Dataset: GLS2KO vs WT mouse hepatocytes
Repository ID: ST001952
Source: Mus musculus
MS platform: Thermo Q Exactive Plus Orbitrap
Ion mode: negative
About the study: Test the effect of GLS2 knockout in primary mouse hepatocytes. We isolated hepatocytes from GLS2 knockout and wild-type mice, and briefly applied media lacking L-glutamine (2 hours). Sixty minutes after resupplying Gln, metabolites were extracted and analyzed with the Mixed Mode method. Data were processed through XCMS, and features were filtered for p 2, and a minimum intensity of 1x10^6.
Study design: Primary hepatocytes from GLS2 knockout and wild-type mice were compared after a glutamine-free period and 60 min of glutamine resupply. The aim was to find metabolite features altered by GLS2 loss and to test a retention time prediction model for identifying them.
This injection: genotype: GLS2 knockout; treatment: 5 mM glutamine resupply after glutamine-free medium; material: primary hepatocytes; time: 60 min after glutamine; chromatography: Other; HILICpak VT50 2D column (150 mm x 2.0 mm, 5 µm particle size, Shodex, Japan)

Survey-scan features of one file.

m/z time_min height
371.9332 5.31 5.0e6
248.8433 5.31 1.2e6
250.8403 5.31 3.4e5
316.7394 5.31 3.2e5
98.9491 5.35 6.3e6
100.9461 5.35 2.1e6
172.0980 5.35 1.1e6
102.0560 5.35 5.9e5
270.8122 5.35 3.0e5
75.0088 5.44 3.9e6
85.0044 5.44 3.0e6
92.0254 5.44 2.2e6
174.0772 5.44 1.4e6
302.1012 5.44 1.1e6
101.0244 5.44 2.9e5
179.0561 5.44 2.9e5
126.7587 5.45 4.3e5
114.9363 5.45 3.4e5
292.7732 5.48 1.2e6
264.8171 5.48 3.0e5
196.9470 5.54 3.6e5
296.8824 5.56 4.1e6
380.8442 5.56 2.7e6
212.9210 5.56 1.4e6
280.9084 5.56 8.2e5
364.8702 5.56 6.5e5
448.8314 5.56 3.8e5
532.7922 5.56 2.9e5
464.8054 5.57 1.4e6
548.7659 5.57 1.1e6
632.7302 5.57 4.8e5
716.6927 5.57 2.7e5
128.9595 5.65 2.9e7
124.9915 5.65 2.8e5
89.0244 5.66 1.4e6
103.0401 5.78 7.0e6
187.0015 5.78 5.3e5
116.0717 5.80 4.0e5
210.8665 5.96 7.6e5
80.9169 6.04 2.7e5
